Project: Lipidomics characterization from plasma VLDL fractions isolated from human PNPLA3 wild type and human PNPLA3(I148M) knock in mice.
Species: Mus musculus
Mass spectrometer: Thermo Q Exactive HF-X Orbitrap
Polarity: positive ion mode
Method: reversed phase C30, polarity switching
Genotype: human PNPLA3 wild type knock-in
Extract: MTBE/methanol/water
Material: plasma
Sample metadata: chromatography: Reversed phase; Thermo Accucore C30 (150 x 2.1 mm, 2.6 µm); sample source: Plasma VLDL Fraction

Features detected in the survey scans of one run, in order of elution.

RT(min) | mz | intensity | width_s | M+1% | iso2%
17.42 | 293.2699 | 1.7e5 | 259 | - | -
17.42 | 240.1531 | 1.3e5 | 25 | - | -
17.42 | 228.1457 | 1.3e5 | 32 | - | -
17.42 | 222.1713 | 1.2e5 | 10 | - | -
17.43 | 339.1775 | 2.0e5 | 431 | - | -
17.43 | 257.1360 | 1.7e5 | 307 | - | -
17.43 | 365.1925 | 1.3e5 | 11 | - | -
17.46 | 231.1201 | 1.7e5 | 308 | - | -
17.46 | 476.3069 | 1.2e5 | 10 | - | -
17.46 | 271.1766 | 1.2e5 | 12 | - | -
17.48 | 615.5808 | 3.8e5 | 7 | 41 | -
17.48 | 503.4939 | 2.0e5 | 140 | - | -
17.48 | 578.5709 | 1.9e5 | 146 | - | -
17.49 | 593.5985 | 4.3e5 | 7 | 39 | -
17.49 | 270.1560 | 1.2e5 | 4 | - | -
17.52 | 564.5354 | 2.2e5 | 128 | - | -
17.52 | 278.1602 | 1.4e5 | 6 | - | -
17.52 | 204.1241 | 1.3e5 | 17 | - | -
17.54 | 245.1722 | 1.5e5 | 39 | - | -
17.55 | 792.6721 | 1.5e5 | 10 | - | -
17.55 | 229.1048 | 1.4e5 | 42 | - | -
17.55 | 381.3405 | 1.3e5 | 30 | - | -
17.55 | 339.2141 | 1.3e5 | 18 | - | -
17.55 | 311.1446 | 1.2e5 | 29 | - | -
17.57 | 226.1743 | 5.3e5 | 417 | - | -
17.57 | 771.6117 | 3.8e5 | 10 | 57 | -
17.57 | 797.6269 | 1.5e5 | 6 | - | -
17.57 | 341.1118 | 1.4e5 | 9 | - | -
17.57 | 228.1169 | 1.2e5 | 18 | - | -
17.58 | 563.5337 | 5.9e5 | 160 | - | -
17.58 | 766.6563 | 4.1e5 | 11 | 53 | -
17.58 | 372.2803 | 1.8e5 | 100 | - | -
17.58 | 214.1802 | 1.7e5 | 144 | - | -
17.58 | 335.9783 | 1.3e5 | 9 | - | -
17.58 | 335.2191 | 1.2e5 | 29 | - | -
17.59 | 307.2491 | 1.7e5 | 117 | - | -
17.59 | 294.9389 | 1.7e5 | 174 | - | -
17.59 | 309.1306 | 1.6e5 | 98 | - | -
17.59 | 381.1496 | 1.6e5 | 19 | - | -
17.59 | 689.6435 | 1.4e5 | 71 | - | -
17.59 | 751.6334 | 1.4e5 | 24 | - | -
17.59 | 221.1013 | 1.4e5 | 87 | - | -
17.59 | 235.1913 | 1.3e5 | 4 | - | -
17.59 | 295.2493 | 1.3e5 | 34 | - | -
17.59 | 282.1175 | 1.3e5 | 6 | - | -
17.59 | 661.6613 | 1.2e5 | 22 | - | -
17.61 | 457.2774 | 2.3e5 | 241 | - | -
17.61 | 277.2020 | 1.4e5 | 10 | - | -
17.61 | 390.2981 | 1.2e5 | 35 | - | -
17.61 | 240.1531 | 1.2e5 | 29 | - | -
17.62 | 293.1723 | 1.4e5 | 42 | - | -
17.62 | 295.2244 | 1.3e5 | 29 | - | -
17.62 | 430.3642 | 1.2e5 | 9 | - | -
17.62 | 517.5092 | 1.2e5 | 7 | - | -
17.64 | 313.1983 | 2.1e5 | 324 | - | -
17.64 | 356.2853 | 2.0e5 | 267 | - | -
17.64 | 759.6739 | 1.3e5 | 6 | - | -
17.65 | 956.8761 | 1.5e5 | 4 | - | -
17.65 | 740.5787 | 1.2e5 | 5 | - | -
17.68 | 323.1827 | 1.7e5 | 46 | - | -
17.68 | 408.3325 | 1.7e5 | 146 | - | -
17.68 | 277.0694 | 1.5e5 | 38 | - | -
17.68 | 716.5524 | 1.3e5 | 12 | - | -
17.70 | 919.8812 | 1.9e5 | 10 | - | -
17.70 | 409.2551 | 1.5e5 | 66 | - | -
17.70 | 293.1968 | 1.3e5 | 4 | - | -
17.70 | 248.1868 | 1.3e5 | 28 | - | -
17.70 | 506.5132 | 1.3e5 | 24 | - | -
17.70 | 264.1811 | 1.2e5 | 14 | - | -
17.71 | 429.3188 | 1.2e5 | 5 | - | -
17.73 | 220.9346 | 1.4e5 | 35 | - | -
17.73 | 748.5219 | 1.4e5 | 9 | - | -
17.74 | 703.5406 | 1.3e5 | 53 | - | -
17.76 | 421.3521 | 1.9e5 | 202 | - | -
17.76 | 987.8468 | 1.8e5 | 5 | 66 | -
17.76 | 965.8645 | 1.4e5 | 6 | - | -
17.76 | 210.0850 | 1.3e5 | 20 | - | -
17.77 | 677.6065 | 2.3e5 | 5 | - | -
17.77 | 213.1711 | 2.0e5 | 373 | - | -
17.77 | 679.6358 | 1.5e5 | 23 | - | -
17.77 | 263.1867 | 1.3e5 | 49 | - | -
17.77 | 281.2336 | 1.3e5 | 10 | - | -
17.77 | 203.1503 | 1.3e5 | 12 | - | -
17.79 | 676.6035 | 3.0e5 | 6 | - | -
17.79 | 263.1492 | 1.3e5 | 12 | - | -
17.79 | 761.6716 | 1.3e5 | 13 | - | -
17.79 | 1071.9400 | 1.2e5 | 13 | - | -
17.79 | 321.2643 | 1.2e5 | 11 | - | -
17.80 | 228.1456 | 1.4e5 | 4 | - | -
17.82 | 801.6850 | 5.3e5 | 9 | 44 | -
17.82 | 354.2853 | 1.3e5 | 14 | - | -
17.82 | 207.1493 | 1.2e5 | 10 | - | -
17.86 | 291.2538 | 1.8e5 | 100 | - | -
17.86 | 266.1477 | 1.7e5 | 47 | - | -
17.86 | 240.1900 | 1.4e5 | 8 | - | -
17.86 | 224.9282 | 1.3e5 | 46 | - | -
17.86 | 366.1396 | 1.2e5 | 12 | - | -
17.86 | 357.1519 | 1.2e5 | 5 | - | -
17.86 | 1000.9021 | 1.2e5 | 9 | - | -
17.86 | 229.1913 | 1.2e5 | 10 | - | -
17.87 | 550.5391 | 1.4e5 | 72 | - | -
17.89 | 453.3983 | 1.9e5 | 117 | - | -
17.92 | 258.1562 | 1.3e5 | 69 | - | -
17.92 | 577.5144 | 1.2e5 | 12 | - | -
17.93 | 487.3605 | 1.2e5 | 6 | - | -
17.95 | 299.1098 | 5.0e5 | 427 | - | -
17.95 | 1055.9453 | 4.3e5 | 7 | 76 | -
17.95 | 744.5932 | 2.3e5 | 5 | - | -
17.95 | 1026.9343 | 2.0e5 | 5 | - | -
17.95 | 1011.9178 | 1.8e5 | 5 | - | -
17.95 | 726.6116 | 1.6e5 | 65 | - | -
17.95 | 392.2879 | 1.5e5 | 56 | - | -
17.95 | 281.1723 | 1.5e5 | 59 | - | -
17.95 | 261.2424 | 1.4e5 | 29 | - | -
17.95 | 732.5480 | 1.4e5 | 16 | - | -
17.95 | 365.1926 | 1.3e5 | 7 | - | -
17.95 | 510.4031 | 1.2e5 | 11 | - | -
17.97 | 329.1934 | 2.2e5 | 422 | - | -
17.97 | 315.1227 | 1.3e5 | 8 | - | -
17.97 | 263.1494 | 1.3e5 | 37 | - | -
17.97 | 233.1536 | 1.2e5 | 7 | - | -
17.98 | 341.2300 | 1.2e5 | 9 | - | -
17.99 | 648.6293 | 2.8e5 | 7 | - | -
17.99 | 429.3190 | 1.5e5 | 18 | - | -
17.99 | 513.4198 | 1.3e5 | 32 | - | -
18.01 | 240.1706 | 1.3e5 | 35 | - | -
18.01 | 204.1240 | 1.3e5 | 8 | - | -
18.01 | 305.0290 | 1.2e5 | 8 | - | -
18.02 | 747.5239 | 1.4e5 | 48 | - | -
18.02 | 293.2087 | 1.3e5 | 33 | - | -
18.02 | 293.1971 | 1.3e5 | 7 | - | -
18.02 | 759.6742 | 1.2e5 | 22 | - | -
18.04 | 531.5254 | 1.5e5 | 82 | - | -
18.04 | 337.1605 | 1.3e5 | 20 | - | -
18.04 | 243.0194 | 1.3e5 | 13 | - | -
18.05 | 295.2243 | 1.6e5 | 29 | - | -
18.05 | 302.2337 | 1.4e5 | 8 | - | -
18.05 | 321.2643 | 1.3e5 | 12 | - | -
18.07 | 274.2015 | 1.4e5 | 33 | - | -
18.07 | 293.1723 | 1.3e5 | 40 | - | -
18.08 | 381.3405 | 1.4e5 | 26 | - | -
18.08 | 390.2979 | 1.4e5 | 12 | - | -
18.10 | 221.1013 | 1.4e5 | 31 | - | -
18.10 | 266.2227 | 1.2e5 | 18 | - | -
18.11 | 272.9698 | 1.6e5 | 60 | - | -
18.11 | 212.1759 | 1.5e5 | 20 | - | -
18.11 | 549.4827 | 1.3e5 | 7 | - | -
18.14 | 719.6464 | 4.6e5 | 8 | 56 | -
18.14 | 714.6891 | 2.6e5 | 7 | 54 | -
18.14 | 697.6603 | 1.4e5 | 4 | - | -
18.14 | 321.2038 | 1.3e5 | 11 | - | -
18.14 | 339.2141 | 1.2e5 | 17 | - | -
18.14 | 272.1857 | 1.2e5 | 25 | - | -
18.14 | 235.1915 | 1.2e5 | 13 | - | -
18.16 | 534.5444 | 2.3e5 | 125 | - | -
18.16 | 622.6145 | 1.9e5 | 4 | - | -
18.16 | 282.1176 | 1.6e5 | 57 | - | -
18.16 | 313.1620 | 1.5e5 | 314 | - | -
18.16 | 281.1597 | 1.5e5 | 17 | - | -
18.16 | 343.2459 | 1.4e5 | 6 | - | -
18.16 | 266.1476 | 1.2e5 | 13 | - | -
18.17 | 257.1724 | 1.7e5 | 143 | - | -
18.17 | 378.3212 | 1.3e5 | 26 | - | -
18.17 | 576.5156 | 1.3e5 | 9 | - | -
18.17 | 209.1650 | 1.2e5 | 6 | - | -
18.18 | 432.2806 | 1.6e5 | 99 | - | -
18.20 | 320.2559 | 1.6e5 | 22 | - | -
18.20 | 218.1081 | 1.3e5 | 18 | - | -
18.20 | 360.3238 | 1.3e5 | 27 | - | -
18.21 | 770.6902 | 1.5e5 | 24 | - | -
18.21 | 211.0927 | 1.4e5 | 27 | - | -
18.21 | 275.1465 | 1.2e5 | 17 | - | -
18.23 | 305.0293 | 1.2e5 | 4 | - | -
18.24 | 637.6247 | 1.6e5 | 15 | - | -
18.26 | 761.6729 | 1.5e5 | 14 | - | -
18.26 | 207.1493 | 1.3e5 | 23 | - | -
18.27 | 740.5786 | 1.5e5 | 16 | - | -
18.30 | 272.1857 | 1.2e5 | 11 | - | -
18.32 | 759.6743 | 1.8e5 | 13 | - | -
18.32 | 430.3644 | 1.4e5 | 18 | - | -
18.32 | 390.2982 | 1.4e5 | 8 | - | -
18.32 | 204.1240 | 1.3e5 | 20 | - | -
18.32 | 659.5143 | 1.2e5 | 10 | - | -
18.33 | 268.1762 | 2.4e5 | 153 | - | -
18.33 | 252.1449 | 1.7e5 | 103 | - | -
18.33 | 219.0859 | 1.6e5 | 70 | - | -
18.33 | 283.0701 | 1.3e5 | 19 | - | -
18.33 | 407.3348 | 1.2e5 | 13 | - | -
18.33 | 264.1812 | 1.2e5 | 32 | - | -
18.35 | 307.2492 | 1.6e5 | 80 | - | -
18.35 | 429.3190 | 1.6e5 | 82 | - | -
18.35 | 333.2398 | 1.6e5 | 27 | - | -
18.35 | 679.6358 | 1.6e5 | 10 | - | -
18.35 | 732.8329 | 1.5e5 | 4 | - | -
18.35 | 476.3068 | 1.2e5 | 18 | - | -
18.35 | 341.2301 | 1.2e5 | 5 | - | -
18.35 | 281.2337 | 1.2e5 | 23 | - | -
18.36 | 533.5411 | 5.5e5 | 165 | - | -
18.36 | 453.3984 | 1.5e5 | 62 | - | -
18.36 | 311.1447 | 1.5e5 | 24 | - | -
18.36 | 766.7172 | 1.4e5 | 17 | - | -
18.36 | 302.2338 | 1.3e5 | 31 | - | -
18.36 | 577.5149 | 1.2e5 | 19 | - | -
18.37 | 246.1205 | 1.4e5 | 65 | - | -
18.37 | 271.1766 | 1.4e5 | 11 | - | -
18.37 | 483.2724 | 1.3e5 | 8 | - | -
18.37 | 373.1833 | 1.3e5 | 37 | - | -
18.37 | 413.3238 | 1.2e5 | 33 | - | -
18.39 | 297.2035 | 1.6e5 | 61 | - | -
18.39 | 340.3324 | 1.4e5 | 26 | - | -
18.39 | 240.1531 | 1.3e5 | 14 | - | -
18.40 | 323.1826 | 1.6e5 | 35 | - | -
18.40 | 248.1870 | 1.5e5 | 24 | - | -
18.40 | 323.2190 | 1.2e5 | 19 | - | -
18.42 | 536.5232 | 2.1e5 | 108 | - | -
18.43 | 224.9276 | 1.4e5 | 40 | - | -
18.46 | 1026.9306 | 3.6e5 | 7 | 72 | -
18.46 | 1052.9474 | 2.1e5 | 6 | - | -
18.46 | 251.1254 | 1.4e5 | 11 | - | -
18.46 | 226.1551 | 1.4e5 | 9 | - | -
18.46 | 578.5709 | 1.2e5 | 11 | - | -
18.48 | 1011.9175 | 2.1e5 | 11 | 98 | -
18.49 | 1025.9330 | 1.8e5 | 3 | - | -
18.49 | 335.9783 | 1.2e5 | 8 | - | -
18.52 | 295.2128 | 1.6e5 | 186 | - | -
18.54 | 258.1562 | 1.3e5 | 24 | - | -
18.54 | 513.4199 | 1.2e5 | 24 | - | -
18.54 | 218.1082 | 1.2e5 | 11 | - | -
18.55 | 266.1478 | 1.3e5 | 17 | - | -
18.57 | 517.5099 | 1.6e5 | 52 | - | -
18.57 | 365.1924 | 1.4e5 | 36 | - | -
18.58 | 420.3320 | 1.5e5 | 68 | - | -
18.58 | 274.2016 | 1.2e5 | 13 | - | -
18.59 | 339.2141 | 1.5e5 | 14 | - | -
18.59 | 261.2426 | 1.3e5 | 11 | - | -
18.61 | 542.4269 | 1.8e5 | 206 | - | -
18.61 | 265.1325 | 1.4e5 | 4 | - | -
18.61 | 230.2480 | 1.3e5 | 18 | - | -
18.61 | 306.0313 | 1.3e5 | 20 | - | -
18.64 | 605.6004 | 3.6e5 | 144 | - | -
18.64 | 262.1132 | 1.4e5 | 46 | - | -
18.64 | 510.4035 | 1.2e5 | 9 | - | -
18.65 | 995.9140 | 1.7e5 | 5 | - | -
18.65 | 270.1560 | 1.3e5 | 29 | - | -
18.65 | 267.1435 | 1.2e5 | 8 | - | -
18.67 | 634.6339 | 1.6e5 | 22 | - | -
18.67 | 637.6254 | 1.4e5 | 48 | - | -
18.68 | 281.1723 | 1.7e5 | 23 | - | -
18.68 | 659.5145 | 1.5e5 | 37 | - | -
18.68 | 293.2089 | 1.3e5 | 18 | - | -
18.68 | 217.1198 | 1.3e5 | 10 | - | -
18.70 | 620.5991 | 1.6e5 | 14 | - | -
18.70 | 337.1603 | 1.3e5 | 6 | - | -
18.70 | 645.6660 | 1.2e5 | 8 | - | -
18.71 | 665.5997 | 1.7e5 | 80 | - | -
18.71 | 240.1532 | 1.3e5 | 6 | - | -
18.73 | 315.1225 | 1.5e5 | 22 | - | -
18.73 | 265.1267 | 1.2e5 | 11 | - | -
18.73 | 329.1570 | 1.2e5 | 11 | - | -
18.74 | 557.4464 | 1.4e5 | 8 | - | -
18.74 | 240.1900 | 1.3e5 | 36 | - | -
18.74 | 281.2336 | 1.2e5 | 14 | - | -
18.76 | 430.3644 | 1.4e5 | 29 | - | -
18.76 | 785.6888 | 1.3e5 | 14 | - | -
18.76 | 204.1239 | 1.3e5 | 18 | - | -
18.77 | 309.1675 | 1.2e5 | 13 | - | -
18.77 | 281.1603 | 1.2e5 | 7 | - | -
18.79 | 814.7153 | 1.6e5 | 22 | - | -
18.79 | 240.1706 | 1.5e5 | 11 | - | -
18.79 | 341.1571 | 1.4e5 | 90 | - | -
18.79 | 647.5596 | 1.4e5 | 4 | - | -
18.79 | 294.2279 | 1.4e5 | 11 | - | -
18.79 | 381.3406 | 1.4e5 | 33 | - | -
18.79 | 740.7019 | 1.3e5 | 8 | - | -
18.79 | 364.3055 | 1.2e5 | 8 | - | -
18.80 | 243.0194 | 1.5e5 | 26 | - | -
18.81 | 228.1457 | 1.5e5 | 21 | - | -
18.81 | 751.6332 | 1.5e5 | 59 | - | -
18.81 | 274.2015 | 1.3e5 | 19 | - | -
18.81 | 692.6156 | 1.2e5 | 18 | - | -
18.83 | 333.2399 | 1.7e5 | 44 | - | -
18.83 | 679.6357 | 1.5e5 | 39 | - | -
18.83 | 343.2459 | 1.4e5 | 15 | - | -
18.83 | 669.6290 | 1.4e5 | 6 | - | -
18.83 | 642.6035 | 1.2e5 | 4 | - | -
18.84 | 578.5706 | 1.3e5 | 3 | - | -
18.87 | 320.2560 | 1.2e5 | 11 | - | -
18.89 | 212.1758 | 1.6e5 | 25 | - | -
18.89 | 306.0313 | 1.4e5 | 25 | - | -
18.89 | 746.6616 | 1.2e5 | 14 | - | -
18.90 | 341.1118 | 1.5e5 | 10 | - | -
18.90 | 248.1869 | 1.5e5 | 25 | - | -
18.90 | 203.1504 | 1.2e5 | 12 | - | -
18.93 | 264.1812 | 1.4e5 | 17 | - | -
18.93 | 432.2385 | 1.3e5 | 29 | - | -
18.95 | 725.6883 | 1.3e5 | 10 | - | -
18.95 | 801.4949 | 1.3e5 | 6 | - | -
18.95 | 261.2424 | 1.2e5 | 11 | - | -
18.95 | 413.3239 | 1.2e5 | 11 | - | -
18.96 | 337.1606 | 1.2e5 | 10 | - | -
18.98 | 606.6024 | 1.9e5 | 126 | - | -
18.99 | 268.1021 | 1.6e5 | 134 | - | -
18.99 | 295.2243 | 1.4e5 | 12 | - | -
18.99 | 305.0292 | 1.2e5 | 11 | - | -
18.99 | 261.1963 | 1.2e5 | 17 | - | -
19.00 | 744.6734 | 2.0e5 | 280 | - | -
19.00 | 634.6337 | 1.5e5 | 11 | - | -
19.00 | 407.3350 | 1.3e5 | 27 | - | -
19.00 | 286.2377 | 1.3e5 | 39 | - | -
19.00 | 266.1476 | 1.3e5 | 26 | - | -
19.02 | 510.4033 | 1.2e5 | 5 | - | -
19.03 | 323.1455 | 1.7e5 | 99 | - | -
19.03 | 240.1900 | 1.4e5 | 17 | - | -
19.03 | 564.5357 | 1.3e5 | 11 | - | -
19.03 | 360.3239 | 1.3e5 | 14 | - | -
19.03 | 339.2142 | 1.3e5 | 21 | - | -
19.03 | 550.5390 | 1.3e5 | 17 | - | -
19.03 | 364.3056 | 1.2e5 | 9 | - | -
19.03 | 349.2347 | 1.2e5 | 14 | - | -
19.05 | 369.2978 | 2.3e5 | 267 | - | -
19.05 | 372.2803 | 1.7e5 | 88 | - | -
19.05 | 620.5991 | 1.6e5 | 27 | - | -
19.05 | 235.1916 | 1.3e5 | 47 | - | -
19.06 | 209.1649 | 1.5e5 | 50 | - | -
19.08 | 578.5709 | 1.2e5 | 7 | - | -
19.09 | 650.6452 | 3.3e5 | 5 | - | -
19.09 | 210.0986 | 1.6e5 | 25 | - | -
19.09 | 277.2021 | 1.4e5 | 41 | - | -
19.09 | 373.1834 | 1.3e5 | 8 | - | -
19.09 | 518.2604 | 1.2e5 | 10 | - | -
19.11 | 295.2129 | 1.9e5 | 17 | - | -
19.11 | 338.1081 | 1.6e5 | 76 | - | -
19.11 | 222.1349 | 1.4e5 | 88 | - | -
19.11 | 392.2881 | 1.2e5 | 11 | - | -
19.12 | 562.5759 | 2.2e5 | 119 | - | -
19.12 | 331.2093 | 1.8e5 | 113 | - | -
19.12 | 210.1602 | 1.7e5 | 368 | - | -
19.12 | 321.2645 | 1.5e5 | 43 | - | -
19.12 | 272.1857 | 1.3e5 | 34 | - | -
19.12 | 216.1457 | 1.3e5 | 18 | - | -
19.14 | 700.6066 | 3.9e5 | 27 | - | -
19.14 | 940.7402 | 3.8e5 | 5 | 64 | -
19.14 | 680.5791 | 3.6e5 | 225 | - | -
19.14 | 665.5999 | 1.8e5 | 65 | - | -
19.14 | 278.1602 | 1.7e5 | 56 | - | -
19.14 | 323.2191 | 1.6e5 | 16 | - | -
19.14 | 672.5266 | 1.6e5 | 44 | - | -
19.14 | 240.1707 | 1.6e5 | 39 | - | -
19.15 | 378.3209 | 1.8e5 | 14 | - | -
19.15 | 990.7561 | 1.6e5 | 3 | - | -
19.15 | 740.5788 | 1.6e5 | 30 | - | -
19.15 | 864.7088 | 1.4e5 | 10 | - | -
19.15 | 297.2037 | 1.3e5 | 8 | - | -
19.17 | 995.9129 | 2.3e5 | 10 | - | -
19.17 | 228.1457 | 1.3e5 | 11 | - | -
19.18 | 329.0054 | 1.2e5 | 6 | - | -
19.18 | 262.1132 | 1.2e5 | 12 | - | -
19.18 | 413.3241 | 1.2e5 | 5 | - | -
19.19 | 1017.8946 | 3.2e5 | 7 | 59 | -
19.19 | 740.7014 | 1.4e5 | 4 | - | -
19.21 | 996.9161 | 1.7e5 | 6 | - | -
19.21 | 271.1765 | 1.6e5 | 32 | - | -
19.21 | 258.1563 | 1.4e5 | 36 | - | -
19.22 | 430.3646 | 1.4e5 | 11 | - | -
19.24 | 269.0647 | 2.9e5 | 375 | - | -
19.24 | 453.3255 | 2.0e5 | 98 | - | -
19.24 | 240.1531 | 1.3e5 | 32 | - | -
19.24 | 723.5204 | 1.2e5 | 20 | - | -
19.25 | 531.5255 | 2.0e5 | 79 | - | -
19.25 | 230.2480 | 1.7e5 | 42 | - | -
19.25 | 293.2088 | 1.6e5 | 26 | - | -
19.25 | 496.3851 | 1.5e5 | 25 | - | -
19.25 | 343.2457 | 1.4e5 | 12 | - | -
19.25 | 360.3238 | 1.3e5 | 24 | - | -
19.25 | 302.2338 | 1.3e5 | 16 | - | -
19.25 | 590.6072 | 1.3e5 | 18 | - | -
19.25 | 281.1599 | 1.3e5 | 36 | - | -
19.25 | 667.6630 | 1.2e5 | 6 | - | -
19.25 | 281.1724 | 1.2e5 | 20 | - | -
19.25 | 476.3070 | 1.2e5 | 7 | - | -
19.25 | 444.3235 | 1.2e5 | 17 | - | -
19.27 | 591.5651 | 5.8e5 | 107 | 47 | -
19.27 | 265.2387 | 2.1e5 | 415 | - | -
19.27 | 323.1827 | 1.9e5 | 54 | - | -
19.27 | 263.1493 | 1.7e5 | 75 | - | -
19.27 | 261.2424 | 1.6e5 | 30 | - | -
19.27 | 255.1451 | 1.6e5 | 103 | - | -
19.27 | 692.6149 | 1.5e5 | 9 | - | -
19.27 | 270.1560 | 1.4e5 | 16 | - | -
19.28 | 812.6556 | 3.6e5 | 5 | 63 | -
19.28 | 212.1395 | 1.5e5 | 14 | - | -
19.28 | 295.2244 | 1.3e5 | 10 | - | -
19.30 | 817.6112 | 2.4e5 | 4 | - | -
19.30 | 311.2558 | 1.8e5 | 335 | - | -
19.30 | 659.5140 | 1.2e5 | 4 | - | -
19.30 | 540.4114 | 1.2e5 | 10 | - | -
19.31 | 246.1204 | 1.5e5 | 27 | - | -
19.31 | 381.3405 | 1.4e5 | 11 | - | -
19.33 | 283.0703 | 1.2e5 | 17 | - | -
19.33 | 272.1857 | 1.2e5 | 8 | - | -
